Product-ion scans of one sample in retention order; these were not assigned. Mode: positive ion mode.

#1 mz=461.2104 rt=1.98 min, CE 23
              peak_mz    Relative intensity
              75.8763                     1
              98.9383                     1
             341.7712                     1
             461.2093                   100

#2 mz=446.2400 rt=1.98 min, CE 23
              peak_mz    Relative intensity
             102.8682                     1
             112.1526                     1
             178.8673                     1
             334.3539                     1
             446.2402                   100

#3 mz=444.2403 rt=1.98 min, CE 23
              peak_mz    Relative intensity
             444.2402                   100

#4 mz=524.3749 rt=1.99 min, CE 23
              peak_mz    Relative intensity
              83.9016                    48
              98.0520                    41
             168.8936                    46
             210.2251                    43
             298.9718                    51
             349.1237                   100
             410.7896                    39

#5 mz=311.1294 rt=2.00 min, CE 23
              peak_mz    Relative intensity
             107.0491                   100
             149.0597                    19
             237.1124                     4
             311.1293                    44

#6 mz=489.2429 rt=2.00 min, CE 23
              peak_mz    Relative intensity
              91.0048                     1
             196.8636                     1
             206.8328                     1
             218.2489                     1
             247.0387                     1
             250.9980                     1
             256.8218                     1
             293.9022                     1
             343.8752                     1
             400.9828                     1
             456.8867                     1
             489.2452                   100

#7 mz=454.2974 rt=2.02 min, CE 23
              peak_mz    Relative intensity
             186.9924                     4
             197.1389                     4
             325.1453                   100
             326.9673                     4
             439.9733                     4

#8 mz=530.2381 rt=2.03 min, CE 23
              peak_mz    Relative intensity
              70.0130                    14
             102.1275                    24
             118.9036                    16
             352.2369                    17
             443.6539                    16
             498.9320                   100

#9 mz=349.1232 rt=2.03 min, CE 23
              peak_mz    Relative intensity
              57.0335                     2
              62.9817                    11
              63.9910                     2
             122.8750                     2
             158.9666                     6
             189.0497                    37
             231.0588                     2
             233.0397                    13
             269.8451                     2
             289.1021                    28
             292.9993                     5
             307.0146                     7
             331.1151                     2
             349.1230                   100

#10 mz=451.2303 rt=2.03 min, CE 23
              peak_mz    Relative intensity
             183.0627                     9
             418.2317                    14
             451.2298                   100

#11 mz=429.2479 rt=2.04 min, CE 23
              peak_mz    Relative intensity
             193.0496                    10
             359.0758                    10
             385.0917                   100
             386.0948                     5

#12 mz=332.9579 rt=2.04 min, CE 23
              peak_mz    Relative intensity
              73.9511                     2
              87.1140                     2
              87.8721                     2
             104.0979                     2
             115.0267                     2
             263.1076                     2
             275.0076                     3
             276.9859                    16
             291.0019                    33
             294.9970                     3
             305.0172                     7
             309.0126                     3
             318.9429                     8
             332.9580                   100

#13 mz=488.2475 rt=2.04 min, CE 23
              peak_mz    Relative intensity
             110.9883                     2
             111.1446                     1
             166.0224                     1
             168.1907                     1
             198.8028                     1
             443.0136                     1
             488.2466                   100

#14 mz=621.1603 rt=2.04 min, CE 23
              peak_mz    Relative intensity
              96.8962                     1
             149.0231                     3
             152.8790                     1
             166.9182                     1
             188.0669                     1
             193.0495                    13
             202.0668                     1
             237.0753                     1
             414.0428                     1
             577.1345                     8
             621.1597                   100

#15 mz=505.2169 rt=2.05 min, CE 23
              peak_mz    Relative intensity
              65.0285                     6
              93.8595                     7
             505.2159                   100

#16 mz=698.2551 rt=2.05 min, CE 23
              peak_mz    Relative intensity
              77.8771                    34
              81.9131                    35
             104.9585                    33
             149.0446                    35
             210.0250                    37
             221.0847                    51
             239.0941                    96
             276.7453                    31
             295.1033                   100
             320.1156                    34
             369.1214                    90
             508.8060                    35
             537.7502                    47
             588.9313                    34

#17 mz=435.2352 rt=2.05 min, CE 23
              peak_mz    Relative intensity
              88.9661                     2
              98.8520                     3
              98.8914                     3
             127.9901                     3
             329.1396                     3
             350.9669                     3
             354.4183                     3
             421.0900                     4
             435.2371                   100

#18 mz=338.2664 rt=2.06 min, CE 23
              peak_mz    Relative intensity
              62.9506                     1
              71.9509                     1
             209.2273                     1
             293.0517                     1
             301.9380                     1
             305.9276                     2
             319.9429                     1
             338.2664                   100

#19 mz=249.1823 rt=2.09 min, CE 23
              peak_mz    Relative intensity
              80.9478                     1
             175.8444                     1
             249.1826                   100

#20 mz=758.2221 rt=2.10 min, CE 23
              peak_mz    Relative intensity
             113.1061                     3
             149.0447                     7
             167.0552                     7
             184.7758                     3
             190.8568                     3
             221.0846                    15
             225.0430                     9
             239.0948                    21
             281.0512                    34
             295.1032                     6
             299.0617                   100
             312.3251                     3
             318.7661                     3
             341.0187                    12
             355.0699                    37
             359.0288                    26
             369.1223                     5
             376.4546                     3
             415.0377                    39
             429.0886                    64
             503.1073                    61
             526.9496                     3
             723.3518                     4
             758.2200                     5

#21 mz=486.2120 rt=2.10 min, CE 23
              peak_mz    Relative intensity
              58.9322                    28
             149.0230                    29
             253.9561                    30
             357.1417                    40
             391.7940                    30
             425.9527                    36
             439.9661                    41
             453.9832                   100
             471.9909                    52

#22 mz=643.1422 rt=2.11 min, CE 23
              peak_mz    Relative intensity
              75.0985                     1
             131.0940                     1
             191.9939                     1
             301.0350                     1
             349.1222                     1
             552.9451                     1
             643.1415                   100

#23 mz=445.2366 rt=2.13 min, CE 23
              peak_mz    Relative intensity
             445.2362                   100

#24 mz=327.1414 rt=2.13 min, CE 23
              peak_mz    Relative intensity
             271.0791                     1
             327.1412                   100

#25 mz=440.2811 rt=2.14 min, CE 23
              peak_mz    Relative intensity
             149.0595                     3
             311.1296                   100
             440.2813                    14

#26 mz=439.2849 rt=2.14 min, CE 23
              peak_mz    Relative intensity
             149.0596                     3
             310.1330                   100
             311.1293                    26
             424.9499                    11
             425.9520                     3
             439.2847                    15

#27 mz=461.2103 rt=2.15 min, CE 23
              peak_mz    Relative intensity
              72.9396                     2
             115.1373                     2
             281.1023                     2
             461.2087                   100

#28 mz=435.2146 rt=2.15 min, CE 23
              peak_mz    Relative intensity
              80.9477                     4
             103.1174                     4
             268.8529                     3
             318.9432                     4
             353.3560                     4
             435.2110                   100

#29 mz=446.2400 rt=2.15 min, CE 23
              peak_mz    Relative intensity
             377.6819                     1
             438.6616                     1
             446.2402                   100

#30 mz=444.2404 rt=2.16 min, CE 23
              peak_mz    Relative intensity
             157.0939                     1
             201.0701                     1
             206.9868                     1
             401.2130                     1
             444.2403                   100

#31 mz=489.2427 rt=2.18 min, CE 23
              peak_mz    Relative intensity
              82.0052                     1
             113.0957                     1
             133.0007                     1
             223.0486                     1
             248.1108                     1
             479.8899                     1
             489.2448                   100

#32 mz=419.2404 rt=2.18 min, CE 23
              peak_mz    Relative intensity
             419.2402                   100

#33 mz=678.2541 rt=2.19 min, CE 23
              peak_mz    Relative intensity
             161.7990                    83
             201.0701                    93
             222.7748                    76
             330.3585                    86
             433.2320                   100
             615.0294                    81

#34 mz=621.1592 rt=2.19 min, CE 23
              peak_mz    Relative intensity
             149.0235                    11
             150.0267                     5
             184.0734                     3
             193.0495                    45
             194.0529                    18
             237.0753                    12
             238.0787                     5
             534.1132                     4
             577.1357                    10
             578.1367                   100
             621.1587                    19

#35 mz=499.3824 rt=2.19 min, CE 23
              peak_mz    Relative intensity
              59.0492                    42
              96.9647                    37
             104.0190                    40
             117.0912                    98
             138.9050                    36
             169.9734                    43
             175.1336                    48
             184.8292                    43
             270.0203                    40
             273.9123                    40
             295.8642                    40
             341.3632                    39
             350.0656                    38
             372.9756                    40
             410.9339                    93
             424.9521                   100
             438.9662                    59

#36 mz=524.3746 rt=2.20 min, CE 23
              peak_mz    Relative intensity
              84.9770                    98
             132.0560                    96
             161.9597                    85
             313.8780                    96
             371.1869                    93
             381.2758                   100

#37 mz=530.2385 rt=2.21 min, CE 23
              peak_mz    Relative intensity
              80.9479                    41
             223.0367                    25
             306.1545                    27
             342.0467                    26
             361.6985                    31
             432.4044                    26
             494.1666                    64
             498.9321                   100
             530.2418                    30

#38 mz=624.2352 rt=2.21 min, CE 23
              peak_mz    Relative intensity
              92.8747                    41
             105.8675                    47
             136.1217                    49
             221.0839                    98
             223.0820                    54
             239.0957                    48
             321.6925                    41
             369.1224                    61
             404.1324                    39
             443.4645                    47
             446.8789                    43
             474.4807                    51
             504.0905                    43
             521.4442                    42
             565.8340                    48
             580.1430                   100

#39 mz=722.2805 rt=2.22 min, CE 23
              peak_mz    Relative intensity
              80.9480                    83
              96.0511                    59
             102.1281                    74
             202.0887                    88
             209.8262                    56
             267.7297                    45
             512.0808                    46
             600.1169                   100

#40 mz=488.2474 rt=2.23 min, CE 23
              peak_mz    Relative intensity
              73.8750                     2
             133.0632                     2
             146.8484                     2
             203.1771                     2
             488.2475                   100

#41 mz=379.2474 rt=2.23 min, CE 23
              peak_mz    Relative intensity
              80.9480                     9
             111.0891                     4
             141.0052                     4
             219.1745                    12
             323.1857                    49
             332.9579                     9
             346.9735                    90
             347.9740                    12
             364.9836                    13
             379.2479                   100

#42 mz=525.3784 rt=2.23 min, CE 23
              peak_mz    Relative intensity
              55.7966                    88
              58.7712                    80
              65.4646                    84
              78.5373                    85
              99.8123                    87
             108.4003                    75
             110.6327                    94
             290.0394                    85
             315.4412                    99
             337.8102                    91
             453.4449                   100
             475.6475                    99

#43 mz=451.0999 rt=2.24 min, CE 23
              peak_mz    Relative intensity
             418.2320                     1
             451.0996                   100

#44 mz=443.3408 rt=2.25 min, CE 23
              peak_mz    Relative intensity
             173.1664                    45
             200.0353                    49
             202.0656                   100
             248.2801                    56
             285.1929                    51
             392.3220                    49
             407.5010                    50

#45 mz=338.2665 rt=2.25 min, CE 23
              peak_mz    Relative intensity
             134.1644                     2
             164.9863                     2
             246.3113                     2
             319.9406                     2
             338.2666                   100

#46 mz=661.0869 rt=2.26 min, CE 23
              peak_mz    Relative intensity
              82.9448                     4
             103.0751                     2
             161.1175                     2
             413.3606                     1
             446.4331                     1
             633.0888                     2
             661.0861                   100

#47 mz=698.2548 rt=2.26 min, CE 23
              peak_mz    Relative intensity
             103.0162                    29
             152.8929                    30
             180.9910                    29
             216.0707                    32
             221.0841                    75
             225.1324                    29
             239.0946                    73
             295.1032                   100
             308.1105                    33
             369.1219                    85
             426.0731                    29

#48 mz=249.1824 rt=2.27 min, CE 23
              peak_mz    Relative intensity
              62.9503                     1
              63.0265                     1
             231.1749                     1
             249.1827                   100

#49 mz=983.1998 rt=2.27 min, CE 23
              peak_mz    Relative intensity
             142.0761                     8
             151.1063                     6
             201.1492                     6
             349.1228                    12
             362.6789                     7
             407.0753                    24
             414.6752                     7
             518.0187                     7
             599.1154                   100
             600.1194                    25

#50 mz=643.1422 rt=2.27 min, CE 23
              peak_mz    Relative intensity
              69.0754                    81
             104.0776                    81
             315.9985                    81
             372.6812                    79
             419.2400                   100
             464.9992                    80

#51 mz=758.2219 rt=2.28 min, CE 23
              peak_mz    Relative intensity
              80.9480                     5
              91.0575                     5
             101.0010                     4
             149.0451                     9
             167.0560                     8
             214.1540                     4
             221.0839                    20
             225.0434                    12
             239.0947                    21
             281.0510                    38
             295.1036                     9
             299.0617                   100
             341.0164                     9
             355.0698                    44
             359.0291                    38
             372.8802                     4
             415.0367                    42
             429.0887                    64
             430.0900                     5
             503.1075                    55
             725.3895                     4
             758.2186                     8

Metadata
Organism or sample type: Homo sapiens
Mass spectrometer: Thermo Orbitrap Exploris 240
Study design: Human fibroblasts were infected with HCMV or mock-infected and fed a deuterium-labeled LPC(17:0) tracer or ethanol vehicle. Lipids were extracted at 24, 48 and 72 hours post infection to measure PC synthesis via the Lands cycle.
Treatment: HCMV infection (TB40/E-GFP)
Strain: HFF-hTERT fibroblasts
Material: cultured fibroblast cells
Time: 24 hours post infection
Sample: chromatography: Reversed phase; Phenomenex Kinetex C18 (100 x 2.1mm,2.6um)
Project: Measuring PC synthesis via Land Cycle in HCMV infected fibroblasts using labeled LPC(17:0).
